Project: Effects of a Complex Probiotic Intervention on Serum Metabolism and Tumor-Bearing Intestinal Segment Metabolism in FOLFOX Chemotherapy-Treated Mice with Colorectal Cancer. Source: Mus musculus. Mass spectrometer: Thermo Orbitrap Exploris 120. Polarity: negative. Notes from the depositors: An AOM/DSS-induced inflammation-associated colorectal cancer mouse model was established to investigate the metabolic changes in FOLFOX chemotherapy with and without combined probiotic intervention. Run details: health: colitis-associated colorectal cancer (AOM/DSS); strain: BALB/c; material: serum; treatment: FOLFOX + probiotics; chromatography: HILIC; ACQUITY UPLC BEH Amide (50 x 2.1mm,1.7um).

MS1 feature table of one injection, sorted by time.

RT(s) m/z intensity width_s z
252 312.936 3.2e4 4 -
252 248.982 3.2e4 7 -
253 111.008 8.1e5 5 1
253 187.024 1.3e5 5 -
253 143.034 6.5e4 14 -
253 274.056 3.1e4 3 -
254 88.988 1.5e6 8 -
254 317.098 2.5e5 2 -
254 737.309 8.0e4 2 -
254 253.008 3.1e4 9 -
255 303.082 1.3e6 3 1
255 212.980 9.4e5 2 -
255 285.072 8.0e5 2 1
255 686.785 1.9e5 2 2
255 200.964 1.5e5 10 -
255 395.062 1.2e5 6 -
255 209.012 1.1e5 2 -
255 138.980 1.0e5 8 -
255 210.028 6.6e4 3 -
255 274.989 3.8e4 15 -
255 394.066 3.4e4 6 -
255 78.959 3.4e4 10 -
255 243.894 3.3e4 12 -
255 335.041 9.0e4 5 -
256 210.991 5.6e5 3 -
257 146.965 3.9e5 5 -
257 246.061 1.3e5 3 -
257 289.066 1.3e5 3 -
257 173.965 1.2e5 39 -
257 271.056 9.7e4 3 -
257 189.040 3.5e4 4 -
258 300.048 4.9e4 9 -
258 206.996 4.8e4 3 -
258 606.760 3.5e4 4 2
258 229.009 5.0e4 4 -
258 723.804 4.1e4 2 -
259 175.024 2.5e5 5 1
259 157.013 3.4e4 4 -
259 236.022 3.3e4 6 -
260 467.090 4.8e4 7 -
263 794.822 3.6e5 3 2
263 616.191 1.5e5 3 2
263 575.748 7.8e4 4 2
263 261.072 4.9e4 3 -
263 830.852 3.0e4 3 -
264 275.087 5.7e4 5 -
264 525.224 5.1e4 4 2
265 146.965 6.6e5 11 -
265 247.056 4.0e4 4 -
265 318.093 3.3e4 3 -
266 673.280 2.4e5 3 2
266 239.039 1.1e5 21 -
267 710.814 1.1e6 3 2
267 158.993 1.9e5 4 -
267 872.872 1.1e5 3 2
267 695.791 8.5e4 3 2
267 722.305 4.9e4 3 2
267 78.979 4.7e4 3 -
267 473.540 3.0e4 2 -
267 660.290 5.7e5 3 2
268 673.820 4.3e4 4 -
268 403.146 3.8e4 3 -
268 295.919 3.8e4 20 -
269 494.682 1.1e5 5 2
269 688.285 7.8e4 4 2
270 313.930 4.2e5 20 -
270 146.965 6.0e5 6 -
270 391.907 7.3e4 12 -
270 315.926 4.2e4 18 -
270 236.064 3.0e4 20 -
271 781.316 7.4e5 3 2
271 788.864 2.0e5 4 2
271 792.308 6.3e4 4 -
271 520.542 5.0e4 3 3
272 696.282 3.1e5 3 2
272 738.339 1.3e5 3 2
273 101.024 9.8e5 13 1
273 829.841 5.2e5 4 2
273 545.564 5.0e5 3 3
273 779.317 4.1e5 3 2
273 803.828 2.8e5 3 2
273 511.882 2.8e5 3 3
273 91.039 2.4e5 2 -
273 85.370 2.3e5 3 -
273 837.827 2.1e5 2 2
273 117.019 2.0e5 22 -
273 195.050 1.9e5 50 -
273 85.426 1.6e5 3 -
273 73.029 1.6e5 21 -
273 259.021 1.4e5 8 -
273 840.832 1.4e5 3 2
273 196.993 1.4e5 20 -
273 848.818 1.0e5 3 2
273 85.029 1.0e5 14 -
273 91.095 9.9e4 2 -
273 790.306 9.8e4 3 2
273 82.954 9.1e4 23 -
273 131.034 7.8e4 29 -
273 798.293 7.2e4 3 2
273 85.481 7.0e4 3 -
